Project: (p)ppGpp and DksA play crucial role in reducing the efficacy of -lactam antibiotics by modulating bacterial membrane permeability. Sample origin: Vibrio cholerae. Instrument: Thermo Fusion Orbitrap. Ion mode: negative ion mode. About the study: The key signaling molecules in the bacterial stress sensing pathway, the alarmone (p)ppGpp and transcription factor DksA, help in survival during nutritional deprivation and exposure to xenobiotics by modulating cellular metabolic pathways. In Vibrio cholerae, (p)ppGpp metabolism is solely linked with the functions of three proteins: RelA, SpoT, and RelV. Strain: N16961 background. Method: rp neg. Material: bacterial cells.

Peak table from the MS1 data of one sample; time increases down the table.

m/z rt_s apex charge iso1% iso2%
367.0521 322 4.8e3 - - -
510.8817 322 4.5e3 - - -
193.0353 322 4.4e3 - - -
110.9756 322 4.2e3 - - -
122.8940 322 4.0e3 - - -
349.9123 322 3.5e3 - - -
98.9557 322 3.2e3 - - -
90.9930 324 1.9e4 - - -
368.1213 324 8.9e3 - - -
292.1306 324 7.9e3 - - -
430.0116 324 6.3e3 - - -
291.8836 324 3.4e3 - - -
147.9402 324 2.6e3 - - -
96.9599 325 3.0e4 - - -
356.1829 325 6.1e3 - - -
142.9960 325 5.6e3 - - -
783.3162 325 5.4e3 2 116 -
173.1182 325 5.0e3 - - -
174.8283 325 3.6e3 - - -
279.8668 325 3.2e3 - - -
229.1558 327 3.4e4 - - -
172.9579 327 5.6e3 - - -
201.1132 327 4.0e3 - - -
281.8539 327 2.9e3 - - -
91.2348 329 6.7e3 - - -
177.0404 329 4.1e3 - - -
235.9088 329 3.8e3 - - -
184.9503 329 3.0e3 - - -
464.8789 329 2.8e3 - - -
384.0423 331 8.3e3 - - -
222.9503 331 4.2e3 - - -
92.0098 331 3.7e3 - - -
254.9899 331 3.0e3 - - -
748.1950 332 2.2e4 - - -
219.0874 332 1.4e4 - - -
460.8559 332 5.4e3 - - -
174.8284 332 4.8e3 - - -
243.9470 332 4.4e3 - - -
163.8468 332 3.8e3 - - -
88.0120 332 3.8e3 - - -
